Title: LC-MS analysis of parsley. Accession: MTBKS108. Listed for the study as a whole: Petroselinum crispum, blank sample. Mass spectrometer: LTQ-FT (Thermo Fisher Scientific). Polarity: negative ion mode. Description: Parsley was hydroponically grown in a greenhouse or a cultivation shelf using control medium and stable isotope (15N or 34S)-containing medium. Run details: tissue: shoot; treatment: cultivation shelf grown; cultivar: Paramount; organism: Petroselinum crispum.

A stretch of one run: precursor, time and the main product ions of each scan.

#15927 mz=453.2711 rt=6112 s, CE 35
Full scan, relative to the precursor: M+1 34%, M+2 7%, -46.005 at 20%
strong, over 30%: m/z 407.3602
medium, 5 to 30%: m/z 435.0107

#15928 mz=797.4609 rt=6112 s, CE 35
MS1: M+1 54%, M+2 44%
strong, over 30%: m/z 750.5681,751.5373
medium, 5 to 30%: m/z 466.2725,749.8373,759.3774,760.3741,761.2505
weak, up to 5%: m/z 253.1607,265.3033,291.2531,422.2369,456.3499,464.1990,497.6077,499.5656,509.4092,736.4494,753.6002,758.6937,766.7073,778.7766,780.0421

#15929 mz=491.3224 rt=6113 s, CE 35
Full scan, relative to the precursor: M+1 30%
strong, over 30%: m/z 357.3013,445.1015,447.3774,449.7202,473.5017
medium, 5 to 30%: m/z 183.1049,235.1331,238.0408,270.3304,309.3173,341.7585,419.6826,430.4709,433.2192,437.7371,454.3966,455.0631,463.4338,470.9003,472.4807,474.4660,475.1563

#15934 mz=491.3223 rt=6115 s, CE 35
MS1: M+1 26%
strong, over 30%: m/z 357.2608,402.3902,411.1228,444.8213,447.5005,454.3244,472.6849,473.5001,475.5594
medium, 5 to 30%: m/z 235.2599,255.2371,270.2081,296.0003,358.6594,400.8531,413.6862,429.4047,446.3503,453.2092,455.3006,462.4467,474.6539

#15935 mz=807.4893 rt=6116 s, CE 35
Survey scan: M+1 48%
strong, over 30%: m/z 277.3412,513.2560,760.8929,761.5201,790.0646
medium, 5 to 30%: m/z 247.2997,253.1569,265.1357,278.2176,514.1871,553.2892,721.4088,743.1612,762.5405,774.6528,776.2177,777.9131,779.2646,790.7820
weak, up to 5%: m/z 484.1561,706.8993,764.7651

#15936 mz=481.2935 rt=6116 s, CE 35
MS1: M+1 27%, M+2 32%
strong, over 30%: m/z 435.3086,463.4016
medium, 5 to 30%: m/z 169.0891,218.9286,229.1042,230.7601,281.0739,282.0246,331.0489,394.4419,407.4655,437.4534,449.3439,451.7525,453.5168,464.5145,479.1245
weak, up to 5%: m/z 381.2632,390.9619,418.2524,436.4586,445.1855

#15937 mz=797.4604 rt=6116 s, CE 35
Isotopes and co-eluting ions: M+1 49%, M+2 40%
strong, over 30%: m/z 750.5342,759.3057,760.3143
medium, 5 to 30%: m/z 277.2621,751.6064,761.2744
weak, up to 5%: m/z 466.4214,467.3320,513.2204,528.1467,618.7809,693.5245,752.4894,753.1533,754.3152,778.5229,779.6668

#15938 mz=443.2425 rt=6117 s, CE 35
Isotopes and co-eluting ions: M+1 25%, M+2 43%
strong, over 30%: m/z 223.2188,387.3875,407.3728,416.5092,424.4668,425.3206
medium, 5 to 30%: m/z 175.1147,253.3176,276.7338,277.3441,327.8668,337.1600,349.3335,357.2975,359.4453,384.7555,385.4518,389.3615,397.4586,401.2004,435.2712,437.4510

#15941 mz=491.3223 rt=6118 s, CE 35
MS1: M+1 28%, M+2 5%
strong, over 30%: m/z 357.3470,445.4712,447.4248,473.5721
medium, 5 to 30%: m/z 235.1168,270.1968,345.1481,358.7499,359.4179,402.1515,407.6971,420.0887,429.6968,446.3240,448.3254,449.6767,454.4383,456.3528,457.5080,463.4203,472.3181,475.5338

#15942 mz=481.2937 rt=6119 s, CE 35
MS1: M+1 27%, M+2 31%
strong, over 30%: m/z 435.4723,463.3741
medium, 5 to 30%: m/z 169.0069,210.9897,218.9259,281.1446,299.3591,331.0381,365.6868,407.4630,419.7270,421.3501,423.4671,436.5038,449.5213,465.5509
weak, up to 5%: m/z 239.2011,245.2620,384.9112,450.2227,460.4663,464.5007

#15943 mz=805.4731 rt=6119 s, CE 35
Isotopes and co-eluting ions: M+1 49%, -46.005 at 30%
strong, over 30%: m/z 758.4493,759.4210
weak, up to 5%: m/z 474.1409,511.3146,553.2625,713.5765,729.8024,730.7706,741.5562,760.4388,761.7227,776.0128,787.2907,788.1386

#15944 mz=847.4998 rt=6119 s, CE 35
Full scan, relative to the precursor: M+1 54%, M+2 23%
strong, over 30%: m/z 701.5333
medium, 5 to 30%: m/z 683.6403
weak, up to 5%: m/z 555.5927,829.5744
